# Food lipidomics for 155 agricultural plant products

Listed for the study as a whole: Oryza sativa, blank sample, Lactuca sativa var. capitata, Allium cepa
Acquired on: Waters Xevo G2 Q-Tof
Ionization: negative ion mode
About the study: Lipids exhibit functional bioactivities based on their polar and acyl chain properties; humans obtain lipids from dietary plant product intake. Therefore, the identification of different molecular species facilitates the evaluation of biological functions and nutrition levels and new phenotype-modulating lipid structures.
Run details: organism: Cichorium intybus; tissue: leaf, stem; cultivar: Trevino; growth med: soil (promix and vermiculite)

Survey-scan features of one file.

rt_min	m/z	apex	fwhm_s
9.21	137.028	1.6e2	3
9.21	324.715	1.6e2	2
9.22	671.679	1.6e2	2
9.22	124.051	2.7e2	5
9.22	975.818	6.3e2	8
9.22	867.684	2.4e2	4
9.22	195.810	2.3e2	4
9.22	197.811	2.0e2	1
9.22	952.529	1.9e2	2
9.23	187.942	2.7e2	3
9.23	144.886	3.8e2	2
9.23	106.042	2.7e2	5
9.23	826.661	2.7e2	3
9.23	739.458	1.8e2	2
9.24	865.690	3.3e2	3
9.24	101.933	1.6e2	3
9.25	937.513	2.0e2	2
9.25	226.899	1.9e2	1
9.25	937.540	3.9e2	3
9.25	127.050	1.7e2	2
9.26	144.879	4.6e2	2
9.26	952.513	1.9e2	3
9.26	148.052	1.6e2	2
9.26	159.976	1.7e2	3
9.27	699.492	2.1e2	1
9.27	430.630	1.6e2	2
9.28	939.549	1.8e2	4
9.28	871.626	1.6e2	4
9.28	758.462	2.2e2	3
9.29	697.479	6.6e2	15
9.29	646.656	3.3e2	1
9.29	756.446	2.9e2	3
9.30	130.043	1.9e2	2
9.30	134.036	4.0e2	2
9.30	698.490	2.4e2	4
9.30	739.464	2.2e2	2
9.31	729.433	2.9e2	4
9.31	123.057	2.8e2	3
9.31	106.039	1.7e2	2
9.31	245.943	1.7e2	1
9.32	694.454	5.5e2	1
9.32	691.441	3.0e2	3
9.32	670.462	2.8e2	4
9.32	142.885	1.6e2	2
9.32	144.878	3.0e2	2
9.32	699.498	2.8e2	2
9.33	937.545	2.3e2	2
9.33	106.043	1.9e2	1
9.33	758.466	1.5e2	1
9.33	100.936	5.4e2	3
9.34	136.051	2.3e2	3
9.34	199.805	2.3e2	4
9.34	791.433	2.1e2	1
9.35	1431.043	2.8e2	4
9.35	124.051	2.3e2	1
9.35	870.630	3.1e2	2
9.35	778.442	2.8e2	3
9.35	769.430	1.9e2	3
9.35	700.494	1.9e2	2
9.36	791.411	1.9e2	3
9.36	199.803	1.5e2	3
9.37	320.716	2.2e2	1
9.37	976.815	1.8e2	3
9.37	938.537	1.6e2	2
9.37	142.882	1.8e2	2
9.38	106.043	2.4e2	2
9.38	123.055	2.3e2	3
9.39	123.058	2.5e2	4
9.39	122.036	2.4e2	2
9.39	485.292	2.3e2	2
9.39	195.809	1.9e2	3
9.39	320.723	1.6e2	2
9.40	694.449	4.2e2	4
9.40	670.462	3.3e2	2
9.40	758.467	2.2e2	1
9.40	691.437	3.7e2	5
9.41	144.882	4.2e2	4
9.41	734.469	3.1e2	2
9.41	148.050	2.4e2	2
9.41	324.717	2.0e2	2
9.42	673.476	3.3e2	11
9.42	187.945	1.8e2	6
9.43	870.605	2.8e2	3
9.43	952.523	2.6e2	3
9.43	187.941	2.2e2	2
9.43	101.933	1.7e2	3
9.44	1476.057	3.4e2	1
9.44	670.456	4.2e2	2
9.44	951.516	3.2e2	1
9.44	150.066	1.8e2	4
9.45	139.007	2.2e2	3
9.45	791.423	1.8e2	5
9.45	197.803	1.5e2	2
9.46	694.463	3.6e2	2
9.46	245.955	2.9e2	3
9.46	974.859	4.5e2	2
9.46	769.434	2.2e2	1
9.46	133.039	2.1e2	1
9.47	146.968	1.8e2	2
9.47	731.428	1.5e2	3
